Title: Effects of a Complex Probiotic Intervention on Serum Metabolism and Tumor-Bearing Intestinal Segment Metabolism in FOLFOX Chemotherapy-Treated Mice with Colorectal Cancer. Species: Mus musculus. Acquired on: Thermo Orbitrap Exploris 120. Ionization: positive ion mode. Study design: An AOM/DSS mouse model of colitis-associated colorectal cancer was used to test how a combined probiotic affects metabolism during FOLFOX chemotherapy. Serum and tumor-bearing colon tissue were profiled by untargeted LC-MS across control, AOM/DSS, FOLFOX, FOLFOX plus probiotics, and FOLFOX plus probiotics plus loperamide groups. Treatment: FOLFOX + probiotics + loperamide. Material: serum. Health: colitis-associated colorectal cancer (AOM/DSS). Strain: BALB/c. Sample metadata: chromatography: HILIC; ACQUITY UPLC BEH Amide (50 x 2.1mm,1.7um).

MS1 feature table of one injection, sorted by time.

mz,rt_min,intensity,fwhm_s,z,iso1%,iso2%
162.055,0.92,9.5e4,11,-,-,-
113.107,0.92,8.1e4,13,-,-,-
866.533,0.92,8.1e4,11,-,-,-
130.159,0.93,7.9e5,5,-,-,-
145.076,0.93,5.4e5,5,-,-,-
826.561,0.93,5.0e5,20,1,40,-
341.073,0.93,5.0e5,4,-,-,-
903.580,0.93,3.4e5,31,1,59,-
786.525,0.93,1.8e5,5,-,-,-
379.029,0.93,1.7e5,3,-,-,-
186.066,0.93,1.5e5,25,-,-,-
725.561,0.93,1.4e5,17,-,-,-
329.139,0.93,1.4e5,11,-,-,-
547.243,0.93,1.3e5,8,-,-,-
485.287,0.93,1.2e5,17,-,-,-
103.039,0.93,9.4e4,17,-,-,-
644.495,0.93,9.2e4,11,-,-,-
601.276,0.93,8.9e4,11,-,-,-
847.535,0.93,8.9e4,6,-,-,-
346.131,0.93,8.0e4,5,-,-,-
88.076,0.94,1.4e6,31,-,-,-
122.081,0.94,6.0e5,31,-,-,-
120.065,0.94,4.4e5,29,-,-,-
178.071,0.94,4.3e5,30,-,-,-
222.058,0.94,3.6e5,8,-,-,-
385.306,0.94,3.1e5,17,-,-,-
220.108,0.94,2.6e5,39,-,-,-
307.108,0.94,2.1e5,27,-,-,-
596.415,0.94,2.0e5,13,-,-,-
148.060,0.94,1.8e5,29,-,-,-
787.659,0.94,1.7e5,3,-,-,-
467.277,0.94,1.2e5,11,-,-,-
390.156,0.94,1.1e5,15,-,-,-
317.113,0.94,1.0e5,3,-,-,-
166.050,0.94,9.9e4,13,-,-,-
130.065,0.95,3.0e5,31,-,-,-
160.060,0.95,2.4e5,27,-,-,-
85.028,0.95,1.8e5,45,-,-,-
650.439,0.95,1.8e5,19,-,-,-
274.093,0.95,1.5e5,25,-,-,-
188.082,0.95,1.5e5,29,-,-,-
309.095,0.95,1.3e5,3,-,-,-
246.133,0.95,8.9e4,7,-,-,-
90.055,0.96,3.3e5,30,-,-,-
132.102,0.96,2.7e5,31,-,-,-
87.055,0.96,2.4e5,40,-,-,-
283.103,0.97,1.0e6,6,1,12,-
321.059,0.97,7.6e5,6,1,13,-
305.085,0.97,5.8e5,6,-,-,-
628.499,0.97,1.7e5,46,-,-,-
545.035,0.97,1.7e5,12,-,-,-
453.343,0.97,1.1e5,11,-,-,-
107.049,0.97,1.1e5,7,-,-,-
636.314,0.97,9.1e4,16,-,-,-
142.123,0.97,8.7e4,10,-,-,-
151.061,0.99,1.6e6,6,1,6,-
138.055,0.99,6.0e5,6,-,-,-
431.265,0.99,2.2e5,7,-,-,-
283.094,0.99,1.7e5,9,-,-,-
757.589,0.99,1.1e5,9,-,-,-
144.065,0.99,1.0e5,13,-,-,-
571.461,0.99,7.8e4,11,-,-,-
111.055,1.00,2.8e6,23,-,-,-
186.076,1.00,5.6e5,6,-,-,-
114.091,1.00,4.1e5,32,-,-,-
339.133,1.00,1.1e5,13,-,-,-
106.032,1.00,1.0e5,16,-,-,-
194.117,1.00,9.4e4,4,-,-,-
883.512,1.00,9.1e4,7,-,-,-
179.118,1.00,8.8e4,19,-,-,-
96.044,1.00,8.6e4,10,-,-,-
910.540,1.00,8.1e4,4,-,-,-
199.001,1.01,4.1e5,29,-,-,-
596.343,1.01,2.8e5,15,-,-,-
200.997,1.01,2.0e5,26,-,-,-
107.967,1.01,1.1e5,17,-,-,-
146.081,1.01,1.0e5,8,-,-,-
95.060,1.01,8.9e4,12,-,-,-
882.504,1.01,7.6e4,5,-,-,-
89.079,1.01,6.4e4,7,-,-,-
543.037,1.02,3.0e5,11,-,-,-
165.051,1.02,2.4e5,14,-,-,-
70.029,1.02,1.0e5,16,-,-,-
142.035,1.02,9.8e4,11,-,-,-
538.483,1.02,6.9e4,7,-,-,-
174.055,1.02,6.7e4,5,-,-,-
218.081,1.03,2.9e6,5,1,12,-
140.002,1.03,6.8e5,23,-,-,-
158.012,1.03,2.6e5,25,-,-,-
375.130,1.03,2.4e5,7,-,-,-
222.020,1.03,2.4e5,7,-,-,-
100.076,1.03,2.1e5,37,-,-,-
233.092,1.03,2.1e5,15,-,-,-
98.975,1.03,1.4e5,17,-,-,-
157.975,1.03,1.0e5,11,-,-,-
118.068,1.03,9.8e4,14,-,-,-
166.061,1.03,8.0e4,6,-,-,-
219.174,1.03,7.0e4,8,-,-,-
234.100,1.03,6.8e4,3,-,-,-
184.064,1.04,1.6e6,6,1,5,-
176.070,1.04,9.4e5,6,1,10,-
181.028,1.04,3.5e5,21,-,-,-
199.999,1.04,3.0e5,10,-,-,-
206.046,1.04,1.9e5,5,-,-,-
257.090,1.04,1.4e5,7,-,-,-
273.063,1.04,1.3e5,5,-,-,-
206.081,1.04,1.1e5,4,-,-,-
597.346,1.04,1.1e5,9,-,-,-
923.505,1.04,8.1e4,15,-,-,-
512.467,1.05,5.9e5,13,1,38,-
158.972,1.05,1.6e5,11,-,-,-
139.915,1.05,1.4e5,15,-,-,-
743.573,1.05,1.2e5,10,-,-,-
123.941,1.05,8.1e4,4,-,-,-
687.202,1.05,7.3e4,9,-,-,-
125.107,1.05,6.3e4,5,-,-,-
127.098,1.06,5.2e5,18,-,-,-
277.068,1.06,2.8e5,6,-,-,-
293.042,1.06,1.2e5,5,-,-,-
293.030,1.06,9.8e4,3,-,-,-
176.983,1.06,7.8e4,8,-,-,-
174.185,1.07,4.1e5,5,-,-,-
252.002,1.07,1.2e5,5,-,-,-
477.310,1.07,8.1e4,15,-,-,-
249.028,1.09,2.8e5,6,-,-,-
733.620,1.09,1.0e5,18,-,-,-
498.451,1.09,7.5e4,3,-,-,-
114.055,1.09,7.2e4,6,-,-,-
510.452,1.10,3.5e5,12,1,35,-
480.309,1.10,9.2e4,7,-,-,-
136.062,1.11,5.5e5,7,-,-,-
162.066,1.11,2.6e5,21,-,-,-
243.097,1.11,2.2e5,6,-,-,-
843.578,1.11,2.1e5,7,1,52,-
851.639,1.11,2.1e5,18,-,-,-
300.144,1.11,2.0e5,5,-,-,-
530.324,1.11,1.5e5,8,-,-,-
855.634,1.11,1.5e5,7,1,68,-
815.550,1.11,1.3e5,4,-,-,-
204.086,1.11,1.2e5,11,-,-,-
126.066,1.11,9.0e4,15,-,-,-
541.450,1.11,7.4e4,4,-,-,-
324.059,1.12,3.3e6,3,1,11,7
308.085,1.12,1.5e6,3,-,-,-
416.301,1.12,6.9e5,4,1,25,-
554.324,1.12,6.8e5,7,1,31,-
829.619,1.12,6.6e5,7,1,49,-
831.635,1.12,5.3e5,7,-,-,-
409.199,1.12,5.3e5,4,-,-,-
510.355,1.12,4.0e5,8,1,28,-
845.592,1.12,3.9e5,6,1,50,-
393.225,1.12,3.4e5,6,1,21,-
827.606,1.12,3.2e5,8,1,74,-
847.606,1.12,2.8e5,6,1,51,-
776.560,1.12,2.3e5,12,-,-,-
331.205,1.12,1.9e5,9,-,-,-
128.082,1.12,1.9e5,33,-,-,-
257.067,1.12,1.8e5,23,-,-,-
353.232,1.12,1.2e5,9,-,-,-
799.576,1.12,1.2e5,3,-,-,-
496.339,1.12,1.2e5,21,-,-,-
231.088,1.12,1.1e5,17,-,-,-
750.538,1.12,1.1e5,13,-,-,-
391.284,1.12,7.6e4,12,-,-,-
267.059,1.13,8.5e5,3,-,-,-
335.221,1.13,6.0e5,9,1,23,-
299.089,1.13,4.7e5,26,-,-,-
150.076,1.13,2.7e5,20,-,-,-
340.991,1.13,2.3e5,3,-,-,-
484.436,1.13,2.2e5,15,-,-,-
359.192,1.13,2.2e5,3,-,-,-
498.325,1.13,2.0e5,7,-,-,-
337.142,1.13,1.7e5,9,-,-,-
165.066,1.13,1.5e5,9,-,-,-
827.702,1.13,1.5e5,9,-,-,-
89.035,1.13,1.3e5,14,-,-,-
282.279,1.13,1.2e5,23,-,-,-
213.148,1.13,1.2e5,4,-,-,-
114.893,1.13,1.1e5,6,-,-,-
132.065,1.13,1.1e5,17,-,-,-
89.625,1.13,1.1e5,8,-,-,-
90.521,1.13,1.0e5,19,-,-,-
508.340,1.13,9.7e4,3,-,-,-
777.590,1.14,2.8e6,15,1,54,-
363.216,1.14,1.7e6,6,1,24,-
112.050,1.14,1.7e6,5,-,-,-
317.211,1.14,3.5e5,9,-,-,-
203.081,1.14,3.1e5,39,-,-,-
169.061,1.14,2.1e5,39,-,-,-
74.098,1.14,2.0e5,5,-,-,-
841.715,1.14,2.0e5,16,1,60,-
283.033,1.14,1.9e5,3,-,-,-
155.058,1.14,1.4e5,3,-,-,-
333.206,1.14,1.2e5,5,-,-,-
302.088,1.14,1.1e5,17,-,-,-
86.399,1.14,1.1e5,6,-,-,-
719.569,1.14,1.0e5,7,-,-,-
245.077,1.15,2.2e6,4,1,11,-
257.113,1.15,1.6e6,5,1,12,-
79.230,1.15,7.2e5,3,-,-,-
